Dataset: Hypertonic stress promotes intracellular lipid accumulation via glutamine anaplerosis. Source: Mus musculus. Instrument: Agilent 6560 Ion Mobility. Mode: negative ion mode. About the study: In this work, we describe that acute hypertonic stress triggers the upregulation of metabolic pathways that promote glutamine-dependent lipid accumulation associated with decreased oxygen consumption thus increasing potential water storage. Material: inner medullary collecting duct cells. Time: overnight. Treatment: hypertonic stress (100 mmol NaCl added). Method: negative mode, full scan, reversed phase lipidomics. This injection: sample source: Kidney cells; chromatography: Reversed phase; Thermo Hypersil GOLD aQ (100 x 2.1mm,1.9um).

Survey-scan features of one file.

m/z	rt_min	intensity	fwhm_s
473.282	5.08	1.9e5	9
616.362	5.09	3.4e4	22
1068.722	5.09	2.8e4	8
489.277	5.11	7.4e4	10
623.320	5.12	2.8e4	22
452.279	5.14	3.3e5	10
502.294	5.14	1.9e5	22
573.391	5.16	3.2e6	9
513.369	5.16	2.8e5	11
1101.781	5.16	8.8e4	8
572.384	5.17	1.8e5	10
1094.737	5.17	1.2e5	9
566.347	5.19	2.2e6	11
506.327	5.19	2.7e5	11
1087.693	5.21	4.8e4	9
528.309	5.26	1.8e5	11
1006.685	5.26	3.7e4	17
485.338	5.31	7.9e5	9
484.331	5.32	5.0e4	10
478.295	5.34	1.2e6	10
578.354	5.39	5.9e4	10
301.217	5.41	6.6e4	9
417.286	5.44	3.7e4	10
524.336	5.46	2.4e5	10
592.362	5.46	7.0e4	20
464.314	5.46	3.7e4	9
526.352	5.56	2.3e6	10
466.330	5.56	2.7e5	10
1007.703	5.56	6.4e4	8
409.273	5.61	6.0e4	9
443.301	5.64	5.7e4	11
550.351	5.64	5.3e4	11
599.320	5.66	5.0e5	10
436.284	5.66	4.8e5	10
438.299	5.72	5.5e5	10
552.367	5.74	8.1e5	11
492.346	5.74	8.2e4	11
504.309	5.79	9.8e4	22
462.299	5.82	1.7e5	10
489.277	5.82	9.7e4	10
524.300	5.82	7.4e4	18
277.217	5.84	6.4e4	8
511.304	5.85	3.6e4	9
464.315	5.90	3.6e5	10
327.233	5.92	5.4e5	8
283.243	5.92	1.1e5	8
253.217	6.10	1.2e5	10
530.325	6.12	1.2e5	10
523.349	6.12	4.2e4	10
303.233	6.22	1.2e6	8
259.243	6.22	3.4e4	9
508.341	6.24	1.6e5	10
826.596	6.24	5.3e4	7
568.362	6.25	1.7e6	10
1091.725	6.25	3.2e4	8
329.249	6.39	2.0e5	8
594.378	6.39	1.7e5	12
480.310	6.40	1.5e6	10
961.626	6.40	3.8e4	8
279.233	6.49	1.1e5	16
506.326	6.57	1.1e5	22
463.289	6.58	3.5e4	8
329.249	6.78	6.4e4	8
552.367	6.80	3.7e4	11
279.233	6.82	1.3e5	8
554.383	6.92	5.0e5	10
305.249	6.92	1.2e5	11
494.362	6.92	4.9e4	10
532.341	6.95	6.6e4	12
464.315	7.00	1.3e5	10
466.330	7.10	2.7e5	10
305.249	7.22	4.4e5	8
639.574	7.23	4.4e4	8
331.264	7.30	1.1e5	8
255.233	7.33	2.1e5	9
655.422	7.51	3.9e4	7
113.061	7.51	3.2e4	27
281.249	7.53	8.1e5	10
473.282	7.53	7.8e4	25
325.184	7.53	5.1e4	9
311.169	7.53	4.9e4	9
185.028	7.53	3.5e4	9
596.393	7.66	4.9e4	9
465.305	7.70	4.2e5	9
307.264	7.83	1.2e5	9
465.431	7.86	3.3e4	15
622.409	7.90	4.4e4	15
269.249	8.08	2.6e5	9
534.356	8.08	1.2e5	10
333.280	8.33	4.0e4	8
492.346	8.38	5.0e4	9
283.264	8.81	3.5e5	8
473.282	8.82	4.5e4	17
309.280	8.96	1.1e5	9
650.440	9.22	3.4e4	11
335.295	9.27	2.7e4	9
297.280	9.55	6.1e5	9
473.282	9.55	5.4e4	13
325.185	9.55	2.9e4	8
165.019	9.55	2.9e4	8
311.169	9.55	2.6e4	8
655.422	9.57	6.7e4	6
248.973	9.59	1.7e5	299
791.486	9.80	2.6e4	16
836.565	9.82	3.3e4	9
507.478	9.92	4.3e4	11
862.580	10.12	2.6e4	25
717.471	10.17	3.6e4	20
311.295	10.28	2.8e4	7
337.311	10.37	3.5e4	13
776.499	10.45	1.1e5	8
905.518	10.47	3.0e4	8
720.481	10.50	2.7e4	9
855.502	10.53	3.2e4	11
691.455	10.57	3.7e4	7
652.456	10.58	4.1e4	8
717.473	10.70	2.9e5	9
767.488	10.70	5.0e4	8
793.503	10.75	4.1e4	28
819.518	10.82	2.5e5	15
526.448	10.87	2.1e5	8
480.442	10.87	3.5e4	7
822.529	10.88	1.1e5	9
743.487	10.92	2.3e5	8
512.396	11.11	2.8e4	6
848.545	11.13	1.5e5	18
473.282	11.13	7.5e4	17
537.489	11.13	4.2e4	13
607.563	11.13	3.9e4	11
1238.771	11.13	3.4e4	7
595.529	11.13	3.2e4	13
609.546	11.13	2.6e4	13
719.487	11.15	3.5e5	7
1175.776	11.15	1.9e5	7
845.533	11.15	1.4e5	9
760.496	11.15	9.9e4	9
819.517	11.15	6.9e4	9
173.045	11.15	6.3e4	11
738.508	11.15	4.7e4	7
325.185	11.15	4.6e4	11
245.103	11.15	2.6e4	10
745.503	11.16	4.2e6	8
769.503	11.16	4.5e5	7
821.534	11.16	4.3e5	8
722.498	11.16	2.4e5	8
881.518	11.16	1.8e5	7
635.562	11.16	5.8e4	11
739.464	11.16	4.9e4	5
311.169	11.16	4.1e4	11
185.028	11.16	3.8e4	9
757.500	11.16	3.2e4	9
421.189	11.16	3.0e4	9
795.518	11.18	5.4e5	9
797.532	11.18	2.6e5	8
531.350	11.18	1.9e5	7
113.061	11.18	6.4e4	9
783.522	11.18	6.0e4	8
710.476	11.18	5.4e4	6
782.533	11.18	4.6e4	8
530.353	11.18	4.4e4	7
776.543	11.18	3.9e4	6
764.523	11.18	3.7e4	8
718.479	11.18	3.3e4	7
771.518	11.20	9.9e5	8
112.985	11.20	1.9e5	19
505.351	11.20	1.4e5	10
874.561	11.20	4.6e4	8
504.355	11.20	3.7e4	10
765.483	11.20	3.1e4	7
785.536	11.20	2.7e4	8
693.596	11.20	2.7e4	11
798.531	11.21	3.2e5	8
831.502	11.21	1.8e5	7
907.534	11.21	1.6e5	9
731.487	11.21	1.0e5	6
479.352	11.21	3.4e4	10
144.992	11.21	2.5e4	25
719.533	11.23	2.0e5	10
551.503	11.23	4.1e4	12
165.019	11.26	4.8e4	7
1354.783	11.33	8.4e4	9
745.550	11.35	8.2e5	9
736.492	11.43	2.0e5	8
748.514	11.45	1.1e6	10
778.514	11.45	2.0e5	7
857.519	11.48	5.9e5	9
807.502	11.48	1.1e5	17
742.547	11.48	6.3e4	8
824.544	11.50	2.7e5	21
718.481	11.51	4.8e4	8
774.529	11.53	1.5e6	20
822.537	11.53	3.5e4	19
842.520	11.53	2.7e4	23
549.525	11.56	1.1e5	29
883.534	11.58	1.1e6	10
808.546	11.58	4.3e4	9
744.497	11.58	4.0e4	10
833.518	11.60	2.9e5	21
797.533	11.63	1.6e5	22
686.476	11.63	1.3e5	9
365.343	11.63	4.0e4	8
719.488	11.65	1.5e5	9
769.502	11.65	2.7e4	8
835.563	11.65	2.6e4	7
760.496	11.68	1.1e5	8
762.509	11.71	1.1e5	10
754.502	11.71	5.6e4	8
795.518	11.71	3.1e4	12
745.503	11.73	2.2e6	9
786.512	11.73	4.3e4	10
813.490	11.73	3.4e4	10
847.548	11.73	2.9e4	17
845.520	11.76	2.6e4	9
736.510	11.78	6.8e4	9
780.519	11.78	3.5e4	13
823.549	11.84	5.4e4	19
313.078	11.84	2.7e4	7
733.550	11.86	3.3e5	9
694.481	11.88	1.3e5	7
771.518	11.89	8.8e5	9
732.485	11.89	8.6e4	25
579.535	11.89	5.5e4	25
828.563	11.96	1.3e6	8
850.561	11.96	1.0e6	9
784.547	11.96	6.1e4	11
708.518	11.96	5.3e4	11
871.535	11.96	4.6e4	14
747.518	11.99	4.2e5	24
1109.694	11.99	5.7e4	8
1063.688	11.99	2.7e4	8
762.514	12.03	5.0e5	9
876.576	12.03	4.7e5	10
833.518	12.03	2.3e5	9
736.493	12.03	2.0e5	7
843.539	12.03	1.7e5	8
696.497	12.03	2.5e4	8
554.479	12.04	9.6e4	8
758.500	12.04	7.7e4	31
847.535	12.06	3.0e4	14
773.534	12.08	1.6e6	18
800.546	12.09	5.7e5	35
869.555	12.09	4.7e5	10
788.532	12.09	3.5e5	11
580.495	12.11	2.1e5	7
808.541	12.11	1.1e5	12
740.547	12.13	6.3e6	7
1482.097	12.13	1.5e5	6
909.549	12.13	1.1e5	9
1515.085	12.13	6.5e4	7
720.498	12.14	7.2e5	8
739.539	12.14	3.5e5	8
767.500	12.14	3.9e4	7
1462.049	12.14	3.5e4	6
712.492	12.16	8.0e4	10
750.515	12.16	4.6e4	7
746.513	12.19	2.9e5	9
661.520	12.19	5.6e4	7
734.534	12.21	1.7e5	18
759.517	12.21	1.1e5	9
793.522	12.21	4.2e4	16
473.400	12.21	4.1e4	7
822.564	12.21	3.0e4	11
754.545	12.23	6.6e4	15
927.521	12.23	3.2e4	7
859.535	12.24	1.6e6	8
810.565	12.24	2.5e5	8
814.559	12.24	3.8e4	17
732.501	12.24	3.1e4	6
760.547	12.26	1.6e5	11
836.580	12.26	1.3e5	9
722.509	12.28	9.9e4	17
819.536	12.28	4.9e4	13
894.547	12.28	4.0e4	7
826.561	12.29	2.5e6	7
1532.091	12.29	5.4e4	7
818.519	12.29	3.6e4	7
1608.120	12.29	2.6e4	6
750.530	12.31	2.3e6	7
852.576	12.31	9.5e5	10
1456.063	12.31	2.6e4	5
1591.080	12.31	2.6e4	6
878.590	12.33	1.1e5	10
1482.078	12.33	1.0e5	5
1558.104	12.33	9.5e4	6
844.533	12.34	7.9e4	9
1584.119	12.34	5.5e4	8
663.535	12.34	4.2e4	6
776.545	12.36	7.4e6	9
738.508	12.36	8.2e5	7
799.549	12.36	5.0e5	19
1508.090	12.36	1.9e5	6
1453.100	12.36	4.8e4	4
1470.053	12.36	4.7e4	6
708.497	12.36	3.6e4	7
1529.124	12.36	3.4e4	7
1479.109	12.37	3.2e5	8
1441.073	12.37	4.3e4	7
1555.138	12.37	3.2e4	8
747.566	12.39	7.1e6	9
1450.128	12.39	1.9e5	7
687.544	12.39	1.1e5	9
825.566	12.39	7.7e4	15
815.553	12.39	7.2e4	10
809.518	12.39	5.5e4	9
911.565	12.41	2.0e5	9
1496.062	12.41	3.9e4	17
688.492	12.42	3.0e5	18
834.564	12.42	1.5e5	10
1505.122	12.42	1.4e5	7
1588.114	12.42	1.4e5	6
1617.093	12.42	8.3e4	11
1485.198	12.42	7.0e4	6
1467.087	12.42	4.3e4	8
810.576	12.42	3.1e4	6
885.550	12.44	7.7e6	7
764.524	12.44	8.2e5	10
1643.108	12.44	7.8e4	8
1623.184	12.44	3.9e4	7
953.536	12.44	2.8e4	9
1538.107	12.44	2.6e4	14
782.638	12.46	1.5e6	8
835.535	12.46	1.1e6	9
781.631	12.46	6.5e4	9
1540.193	12.46	4.5e4	8
1449.077	12.47	7.1e4	7
860.575	12.47	5.5e4	10
1514.180	12.47	4.6e4	12
1633.067	12.47	3.9e4	6
1484.149	12.47	3.4e4	6
746.513	12.49	3.1e6	7
744.562	12.49	2.4e5	8
1494.033	12.49	2.9e4	6
698.557	12.49	2.9e4	8
1478.057	12.51	1.2e5	7
814.501	12.51	2.7e4	8
716.518	12.52	1.1e5	19
1504.073	12.52	1.1e5	8
1619.104	12.52	5.3e4	19
1446.053	12.52	3.8e4	14
824.580	12.52	3.1e4	10
861.550	12.54	1.5e6	12
772.529	12.54	8.7e5	9
1593.095	12.54	6.0e4	10
747.519	12.56	2.7e6	10
1534.105	12.56	1.9e5	11
1530.088	12.56	3.8e4	9
568.495	12.57	2.0e5	7
1620.119	12.57	4.3e4	17
802.561	12.59	4.9e6	20
1560.119	12.59	1.1e5	12
1506.090	12.61	9.3e4	11
1594.129	12.61	4.9e4	7
784.544	12.61	4.9e4	11
814.563	12.61	3.9e4	13
794.536	12.61	2.7e4	12
836.581	12.62	9.7e5	15
677.551	12.62	3.6e4	8
1568.119	12.62	3.1e4	15
1586.132	12.64	3.5e4	14
1621.134	12.64	2.6e4	18
714.508	12.66	6.2e5	18
840.578	12.66	3.8e4	16
773.535	12.67	9.3e5	14
696.497	12.67	3.2e5	8
863.594	12.67	2.8e5	10
1532.101	12.67	5.3e4	15
774.542	12.69	7.6e5	10
873.550	12.71	2.5e5	8
828.576	12.74	1.3e6	15
760.528	12.74	7.8e5	30
762.524	12.74	9.3e4	14
897.580	12.74	3.1e4	9
845.552	12.76	7.2e4	20
810.564	12.77	1.0e6	6
787.548	12.77	1.5e5	7
911.565	12.77	4.6e4	8
1514.116	12.81	4.4e4	12
1563.162	12.81	3.9e4	8
1555.163	12.82	5.2e4	12
1529.144	12.82	3.6e4	16
1582.176	12.82	3.4e4	19
722.514	12.84	6.3e6	8
1446.031	12.84	1.2e5	7
737.582	12.84	6.9e4	10
752.529	12.84	4.9e4	15
866.595	12.84	4.6e4	12
751.582	12.84	3.7e4	4
797.605	12.86	9.1e6	9
748.529	12.86	2.7e6	13
796.598	12.86	4.7e5	10
1475.117	12.86	4.1e5	7
1550.208	12.86	2.9e5	8
1501.132	12.86	1.7e5	9
1472.047	12.86	1.0e5	8
1498.064	12.86	3.6e4	10
1549.199	12.86	3.6e4	7
775.548	12.87	3.3e5	22
734.534	12.87	1.4e5	10
1581.172	12.87	4.0e4	19
709.552	12.89	3.6e5	8
